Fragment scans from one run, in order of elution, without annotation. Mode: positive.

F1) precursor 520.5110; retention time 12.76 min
98.0176 15
107.0858 14
117.0772 15
121.1031 14
132.8298 16
139.1529 14
184.0738 40
192.2321 14
252.2692 162
253.2707 21
256.2628 21
257.2640 14
262.1279 15
264.2690 999
264.3274 40
265.2729 308
266.2809 42
282.2798 173
283.2823 43
482.0304 15
490.4988 15
502.4853 20

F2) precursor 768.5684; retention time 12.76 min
95.0861 12
105.0696 11
109.0996 13
119.0840 18
123.1168 11
125.0008 22
133.1025 13
135.1188 13
147.1159 14
184.0740 999
185.0768 57
203.1800 37
267.2670 22
269.2299 15
310.3079 15
330.2813 30
341.3065 132
342.3077 39
361.2744 13
627.5362 294
628.5386 111
629.5418 42

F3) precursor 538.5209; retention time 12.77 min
252.2688 109
253.2716 19
256.2639 17
264.2700 999
265.2727 176
266.2766 14
282.2800 149
283.2834 36
502.4982 10
520.5112 22
521.5120 11

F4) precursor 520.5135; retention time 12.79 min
252.2692 123
253.2726 23
256.2628 22
264.2697 999
265.2725 208
266.2754 20
282.2791 151
283.2838 38
490.4935 11
520.5105 19

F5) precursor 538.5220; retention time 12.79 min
252.2695 159
253.2727 25
256.2642 23
264.2713 999
264.8016 16
265.2731 279
266.2758 21
282.2804 236
283.2832 40
502.4997 11
520.5114 33
521.5128 12

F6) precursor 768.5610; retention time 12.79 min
119.0857 36
121.1023 21
131.0844 24
133.1005 40
145.0992 20
157.1013 22
171.1175 23
184.0738 999
185.0776 55
185.1328 19
203.1805 66
267.2683 63
269.2254 36
330.2813 45
331.2813 21
341.3061 311
342.3101 80
361.2742 20
395.3148 22
627.5367 652
628.5398 281
629.5432 69

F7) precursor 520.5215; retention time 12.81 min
252.2725 110
253.2742 27
256.2664 19
264.2730 999
265.2758 157
266.2800 18
282.2831 136
283.2870 30
520.5150 13

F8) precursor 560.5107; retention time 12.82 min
101.0090 32
184.0769 24
186.2270 23
200.8618 20
233.1585 20
233.2253 20
275.0420 20
277.0353 21
284.2881 21
309.3334 50
320.7395 23
402.0640 24
428.7676 21
497.5565 22
504.4439 21
504.5248 42
505.5249 22
540.4940 21
554.5757 23
557.4442 23
558.2329 29
560.5087 999

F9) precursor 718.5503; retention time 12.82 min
95.0880 47
109.1027 69
111.1191 42
121.1050 95
135.1206 54
184.0765 143
191.1833 53
239.2404 73
265.2559 44
297.2901 45
308.2989 178
308.3518 43
313.2822 56
339.2947 108
340.2927 49
462.5034 44
479.2648 44
577.4636 49
577.5297 999
578.5297 445
579.5313 115
580.5366 68

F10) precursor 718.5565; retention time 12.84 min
97.1028 46
125.0996 56
125.1330 53
135.1199 33
137.1360 34
165.1686 33
184.0776 194
239.2430 90
240.2506 43
247.2465 48
282.2863 34
308.3011 89
339.2974 134
340.2973 39
393.2438 33
577.5325 999
577.8173 38
578.5369 381
579.5383 95
579.6074 37
580.5353 45
718.5568 44

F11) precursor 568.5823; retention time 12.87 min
212.2077 130
237.0081 130
250.2616 155
251.2621 166
253.2737 163
262.2612 964
263.2642 999
264.2735 490
265.2784 123
280.2711 363
281.2745 198
282.2868 405
283.2896 266
300.0494 112
300.2980 380
301.3017 183
312.3333 245
316.8046 113
529.5261 135
531.5529 146
547.5388 235
568.5784 166

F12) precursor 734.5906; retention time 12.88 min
67.9832 50
75.9859 51
109.1016 61
119.0913 51
121.1051 45
129.0587 53
145.1046 42
173.1383 47
184.0013 42
184.0780 999
184.1221 55
185.0841 71
186.0826 42
280.3144 45
283.2608 43
293.2985 108
361.2830 182
364.7233 44
378.2882 103
590.5425 85
597.5433 59
734.5916 107

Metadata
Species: Homo sapiens
Acquired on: maXis
This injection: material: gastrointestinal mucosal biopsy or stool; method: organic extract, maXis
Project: Human dataset
Accession: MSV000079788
